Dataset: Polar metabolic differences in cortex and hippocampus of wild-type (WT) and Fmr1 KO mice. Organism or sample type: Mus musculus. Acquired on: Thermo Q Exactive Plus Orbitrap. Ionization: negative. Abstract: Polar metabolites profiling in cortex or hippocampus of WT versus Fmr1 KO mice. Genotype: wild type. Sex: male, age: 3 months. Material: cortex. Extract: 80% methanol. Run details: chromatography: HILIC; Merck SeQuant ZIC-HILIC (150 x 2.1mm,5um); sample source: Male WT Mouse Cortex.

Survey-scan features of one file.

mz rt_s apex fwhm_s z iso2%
89.023 11 1.4e6 6 - -
112.050 12 5.8e5 12 - -
76.969 14 5.6e5 10 - -
89.023 20 1.4e6 22 - -
76.969 23 5.4e5 19 - -
107.035 24 1.1e6 7 1 -
132.056 24 6.9e5 10 - -
109.039 24 5.9e5 15 1 -
145.051 24 4.6e5 15 - -
83.024 25 6.6e5 15 1 -
112.050 27 6.2e5 9 - -
102.055 28 7.5e5 18 - -
107.035 30 9.2e5 6 - -
112.050 36 4.7e5 6 - -
195.905 39 3.8e5 6 - -
132.056 42 5.0e5 6 - -
112.050 44 5.3e5 10 - -
76.969 44 5.0e5 15 - -
102.055 46 5.9e5 54 - -
112.050 49 4.3e5 7 - -
94.979 50 1.3e6 84 - -
107.035 53 8.4e5 6 1 -
83.024 53 5.9e5 15 - -
132.056 53 5.7e5 13 - -
109.039 53 5.5e5 19 1 -
145.051 53 4.3e5 25 1 5
93.033 61 1.4e6 89 - -
107.035 62 8.2e5 10 - -
112.050 63 6.1e5 15 - -
76.969 63 4.8e5 6 - -
76.969 68 5.0e5 10 - -
106.040 71 3.1e6 6 - -
107.035 71 1.0e6 6 - -
107.035 75 1.2e6 7 - -
83.024 75 8.9e5 23 - -
109.039 75 8.0e5 12 1 -
91.029 75 4.3e5 9 - -
106.040 84 4.0e6 13 1 -
806.547 84 7.5e5 17 1 15
91.029 84 4.2e5 12 - -
822.542 84 3.5e5 17 1 20
834.531 85 3.1e6 10 1 16
885.552 85 1.7e6 12 1 17
107.035 85 1.5e6 12 - -
416.761 85 1.0e6 9 2 -
132.056 85 8.6e5 13 1 -
145.051 85 6.5e5 12 - -
857.520 85 5.2e5 12 1 16
131.035 85 3.8e5 12 - -
171.067 85 3.8e5 12 - -
888.625 85 3.6e5 16 1 -
120.056 85 3.5e5 17 - -
786.530 85 3.4e5 12 1 -
130.040 85 3.4e5 13 - -
148.051 85 3.3e5 17 - -
473.283 86 5.8e5 8 1 5
788.547 87 5.6e5 14 1 61
734.914 91 7.1e5 12 2 -
374.245 91 9.2e5 10 1 3
771.932 93 2.1e6 14 2 -
938.485 93 9.4e5 12 2 -
820.572 93 6.0e5 23 1 -
166.053 93 5.7e5 33 - -
112.050 94 6.3e5 55 - -
794.556 94 4.1e5 33 1 12
283.264 94 7.4e6 26 1 -
303.233 96 1.1e6 19 - -
307.195 96 3.7e5 21 1 8
281.249 96 9.2e5 25 - -
255.233 97 1.2e7 24 - -
102.111 97 8.1e5 6 - -
293.179 97 4.2e5 20 1 -
930.991 97 3.3e5 13 - -
325.184 97 1.8e6 23 1 5
917.481 98 7.4e7 11 2 -
916.473 98 6.0e6 11 2 -
931.496 98 4.8e6 13 2 -
101.944 98 3.8e6 9 - -
102.000 98 3.6e6 11 - -
102.056 98 1.9e6 10 - -
311.169 98 1.6e6 21 1 5
265.148 98 1.5e6 16 1 7
611.317 98 1.3e6 9 3 -
101.943 98 1.2e6 9 - -
101.998 98 1.1e6 11 - -
297.153 98 7.7e5 17 - -
339.200 98 6.2e5 26 - -
279.164 98 4.1e5 16 - -
599.321 99 2.6e6 20 - -
256.236 100 2.2e6 24 - -
903.465 100 1.1e6 11 2 -
227.201 100 7.5e5 22 - -
568.269 100 6.6e5 23 1 8
930.486 100 4.1e5 14 - -
736.357 101 3.4e5 11 3 -
241.217 101 3.3e5 23 - -
600.324 103 8.4e5 20 - -
597.305 103 4.5e5 22 - -
619.289 103 2.9e6 19 1 7
199.170 104 2.8e6 13 1 -
571.289 104 8.9e5 22 1 -
925.478 104 3.5e5 14 2 -
185.154 106 4.2e5 13 1 -
171.138 108 6.3e5 14 1 -
351.218 108 5.0e5 13 1 3
93.033 110 1.5e6 20 - -
102.000 110 1.1e6 9 - -
556.326 110 3.9e5 23 - -
157.122 111 9.6e6 10 1 -
731.697 113 8.1e5 16 3 -
722.353 114 2.8e6 16 3 -
143.107 116 1.2e6 12 1 -
89.023 119 1.3e6 20 - -
163.076 119 8.9e5 9 1 -
242.176 119 6.7e5 7 1 -
78.743 123 6.6e5 7 - -
129.091 123 6.3e5 9 - -
625.040 123 3.1e6 4 2 -
624.789 123 2.5e6 4 2 -
632.048 123 1.2e6 4 2 -
631.797 123 9.5e5 4 2 -
699.006 123 8.0e5 4 3 -
708.350 124 6.6e7 6 3 -
717.693 124 1.1e7 6 3 -
707.678 124 4.6e6 6 3 -
78.707 124 3.5e6 4 - -
78.781 124 2.4e6 4 - -
819.385 124 1.6e6 6 3 -
237.124 124 1.1e6 7 1 -
78.706 124 9.4e5 6 - -
285.126 124 7.9e5 6 1 -
833.388 124 6.0e5 6 3 -
828.729 124 5.9e5 6 3 -
717.021 124 5.5e5 6 3 -
79.782 124 5.4e5 4 - -
79.745 124 5.4e5 4 - -
727.037 124 5.1e5 7 3 -
290.088 124 4.6e5 6 1 -
79.819 124 3.6e5 4 - -
171.102 124 3.4e5 17 - -
604.035 125 7.8e6 4 2 -
614.537 125 6.6e6 4 2 -
603.785 125 6.5e6 4 2 -
614.287 125 5.4e6 4 2 -
621.545 125 2.2e6 4 1 -
621.294 125 1.7e6 4 2 -
611.043 125 1.6e6 4 2 -
610.792 125 1.3e6 4 2 -
622.047 125 7.9e5 5 - -
603.532 125 4.4e5 4 - -
614.033 125 4.0e5 4 - -
581.184 125 3.9e5 6 1 6
549.648 125 3.6e5 4 - -
603.281 125 3.6e5 4 - -
805.382 126 2.0e6 6 3 -
115.075 126 1.2e6 7 - -
814.726 126 4.4e5 6 3 -
94.979 129 9.1e5 9 - -
166.053 134 8.0e5 15 - -
94.979 136 1.0e6 6 - -
112.050 140 4.7e5 7 - -
76.969 143 4.0e5 15 - -
112.050 146 5.0e5 6 - -
112.050 150 4.9e5 7 - -
166.053 152 7.9e5 6 - -
94.979 153 1.1e6 17 - -
132.056 153 3.3e5 7 - -
106.040 156 2.1e6 13 - -
109.039 156 4.0e5 9 - -
112.050 159 5.8e5 6 - -
76.969 159 3.9e5 16 - -
76.969 165 3.9e5 6 - -
107.035 169 7.7e5 39 - -
109.040 169 4.2e5 30 - -
89.023 172 1.5e6 64 - -
112.050 172 5.5e5 17 - -
106.040 178 1.5e6 11 - -
94.979 181 1.1e6 32 - -
166.053 181 8.2e5 13 - -
125.034 181 7.4e5 23 1 -
112.050 182 5.7e5 6 - -
121.028 182 3.7e5 49 - -
121.040 184 2.6e6 20 1 -
112.050 192 5.9e5 14 - -
106.040 194 2.2e6 7 - -
107.035 195 7.7e5 9 - -
109.039 195 4.3e5 9 - -
94.979 197 1.1e6 25 1 -
166.053 197 8.3e5 9 - -
106.040 203 2.2e6 7 - -
166.053 204 7.8e5 7 - -
107.035 205 5.5e5 4 - -
112.050 205 5.4e5 7 - -
76.969 207 4.3e5 58 - -
106.040 211 2.3e6 6 1 -
109.039 211 4.4e5 6 1 -
708.350 214 5.9e5 33 3 -
94.979 217 1.1e6 9 - -
112.050 217 8.0e5 22 1 -
102.055 219 7.9e5 90 1 -
121.040 219 4.4e5 10 - -
111.019 220 6.3e5 16 - -
145.051 221 3.4e5 7 - -
135.049 227 6.2e5 7 - -
106.040 229 2.8e6 6 1 1
111.019 229 8.2e5 9 - -
83.024 229 6.5e5 6 - -
109.040 229 5.7e5 6 - -
121.040 229 3.4e5 95 - -
191.082 234 3.8e5 26 - -
111.019 240 1.1e6 17 1 -
135.043 240 5.9e5 13 - -
106.040 246 2.6e6 9 - -
107.035 246 1.4e6 22 1 -
145.051 246 4.2e5 7 - -
533.187 247 2.5e6 22 - -
135.049 247 2.2e6 24 1 -
135.043 247 7.3e5 7 - -
288.072 249 6.5e5 33 - -
134.046 250 4.0e7 27 - -
540.176 250 1.1e6 22 - -
534.190 250 5.5e5 22 1 -
76.969 250 4.3e5 9 - -
541.173 252 4.4e6 23 1 -
266.090 252 8.7e5 23 - -
217.119 252 4.8e5 26 1 -
192.033 252 3.8e5 26 - -
87.007 259 4.6e5 13 - -
218.103 260 6.0e6 42 1 -
166.053 260 8.1e5 45 - -
134.050 260 3.5e5 26 - -
132.056 263 7.9e5 6 - -
109.040 263 6.6e5 6 - -
83.024 263 6.4e5 6 - -
145.051 263 5.8e5 6 - -
91.029 263 3.3e5 6 - -
157.991 266 3.8e6 20 1 4
87.007 266 5.9e5 14 1 -
106.040 267 9.3e5 6 - -
102.055 269 5.9e5 12 - -
110.975 269 3.3e5 7 - -
111.019 270 5.7e5 6 - -
166.053 272 8.6e5 9 1 -
76.969 272 4.5e5 12 - -
107.035 273 4.3e5 17 - -
89.023 275 1.6e6 87 - -
110.975 276 4.6e5 7 - -
94.979 278 1.1e6 60 - -
112.050 279 8.9e5 27 - -
102.055 279 7.3e5 30 1 -
88.039 279 3.6e5 39 - -
462.174 281 4.4e5 14 1 -
306.058 289 3.3e5 27 1 -
164.071 291 2.5e6 19 1 -
410.088 291 4.1e5 17 1 5
408.141 291 3.6e5 15 1 3
166.017 292 7.8e6 20 1 4
279.039 292 5.6e5 23 - -
111.019 293 8.7e6 25 1 -
89.023 293 3.1e6 4 - -
181.050 293 2.1e6 20 1 -
76.969 293 4.7e5 4 - -
495.118 294 8.3e5 18 1 4
94.979 295 1.1e6 9 - -
135.030 295 8.6e5 6 - -
112.050 295 5.3e5 4 - -
265.044 295 3.7e5 26 - -
487.132 295 9.0e5 19 1 4
243.062 296 2.3e6 22 - -
425.121 296 5.2e5 16 - -
178.017 301 1.4e7 22 1 4
106.040 302 1.9e6 12 1 -
107.035 302 6.6e5 6 - -
76.969 302 4.4e5 9 - -
109.039 302 4.1e5 12 - -
341.080 304 7.2e5 16 1 -
89.023 305 3.5e7 10 - -
102.055 308 9.0e5 4 - -
89.020 308 3.3e5 7 - -
157.122 309 1.1e6 215 - -
76.969 309 4.6e5 9 - -
379.101 309 3.9e5 13 1 2
94.979 311 1.3e6 13 - -
92.024 311 4.0e5 13 - -
102.055 312 6.4e5 6 - -
189.057 314 1.5e6 17 1 -
160.061 314 5.1e5 27 - -
188.060 314 3.7e5 17 - -
135.030 315 1.0e7 20 1 1
89.032 315 3.6e5 6 - -
293.052 315 8.1e5 14 1 -
157.012 316 6.3e5 23 1 -
92.024 316 5.0e5 11 - -
221.012 317 6.1e5 14 1 -
89.023 318 1.0e8 6 1 -
128.034 318 3.3e5 13 - -
76.969 321 5.3e5 14 - -
89.023 322 1.2e8 9 1 1
187.041 322 2.8e7 20 1 1
186.045 322 6.9e6 20 1 28
90.026 322 4.2e6 23 1 -
130.086 322 3.1e6 36 1 -
94.979 322 1.4e6 7 - -
270.976 322 1.0e6 20 - -
288.986 322 5.6e5 20 - -
106.040 324 1.2e6 6 1 -
128.034 324 1.2e6 6 - -
87.007 324 5.1e5 26 - -
107.035 324 4.4e5 6 - -
132.056 324 3.4e5 6 - -
89.021 325 7.9e5 7 - -
187.048 325 5.5e5 19 - -
89.026 328 7.9e5 11 - -
102.055 329 5.6e5 7 - -
89.023 331 7.6e7 6 - -
93.033 332 1.6e6 369 - -
76.969 332 5.1e5 14 - -
112.050 332 4.2e5 13 1 -
94.979 334 1.6e6 11 - -
102.055 335 7.6e5 11 - -
217.083 336 1.2e6 29 1 -
106.040 336 1.2e6 10 - -
107.035 336 3.8e5 10 - -
89.023 342 1.9e7 10 - -
237.091 342 7.4e5 27 1 5
289.056 342 4.2e5 33 1 -
169.017 344 6.7e5 19 1 6
543.141 344 3.9e5 20 - -
267.074 345 3.0e7 22 1 1
128.034 345 3.5e6 29 1 -
90.026 345 4.8e5 36 - -
268.071 345 3.6e5 21 - -
535.155 345 1.6e6 18 1 4
330.069 345 8.5e5 18 - -
557.137 347 7.0e5 23 1 -
112.050 347 4.5e5 11 - -
102.055 349 7.6e5 6 - -
76.969 349 5.4e5 6 - -
129.018 349 3.3e5 6 - -
89.023 351 1.4e7 13 - -
94.979 351 1.6e6 17 - -
148.043 351 1.0e6 19 1 5
111.019 352 4.0e5 22 - -
155.009 352 3.5e5 20 - -
203.082 355 1.7e6 17 - -
106.040 357 1.2e6 7 1 -
254.015 357 4.0e5 15 - -
187.072 359 2.5e6 26 - -
199.072 361 8.1e5 22 1 -
177.033 362 5.0e5 25 1 -
140.985 364 3.7e5 16 - -
89.023 365 9.7e6 9 - -
146.045 367 1.6e6 22 - -
102.055 370 7.2e5 36 - -
89.023 373 8.6e6 6 - -
189.040 373 1.2e6 25 - -
377.049 373 3.7e5 29 - -
242.078 375 1.9e6 20 - -
89.023 377 8.4e6 7 - -
185.021 377 5.7e6 29 1 -
112.051 377 4.4e5 6 1 -
106.980 377 3.8e5 16 - -
124.990 378 2.2e7 20 1 5
94.979 378 3.2e6 71 - -
79.956 380 4.7e5 20 - -
106.040 381 1.2e6 6 1 -
107.035 381 4.6e5 6 - -
109.040 381 3.5e5 6 - -
89.023 384 8.3e6 7 - -
163.060 384 4.2e5 20 - -
243.062 390 1.1e6 17 1 2
166.053 393 7.4e5 14 - -
89.023 397 8.6e6 10 - -
116.070 397 1.7e6 20 1 -
102.055 397 7.9e5 36 - -
173.056 397 5.1e5 20 1 -
151.025 399 8.4e6 20 1 -
112.050 402 5.5e5 4 - -
89.023 403 8.1e6 9 - -
112.050 406 5.0e5 6 - -
129.018 409 1.2e6 124 1 -
282.085 409 2.8e6 21 1 1
112.050 413 4.3e5 14 1 -
89.023 415 5.9e6 12 - -
114.055 415 1.2e6 20 1 -
106.040 420 1.3e6 9 - -
107.035 420 3.4e5 10 - -
180.066 422 4.5e6 17 1 -
383.124 422 3.7e5 13 1 4
354.032 422 3.5e5 14 1 8
202.048 423 4.2e5 19 1 -
212.023 423 3.5e5 14 1 -
142.998 425 6.0e5 22 - -
116.070 425 3.8e5 9 - -
89.023 426 6.3e6 14 - -
76.969 426 9.5e5 119 - -
172.957 426 7.1e5 78 - -
151.060 426 4.9e5 16 1 -
154.946 426 4.0e5 64 - -
106.040 429 1.1e6 6 - -
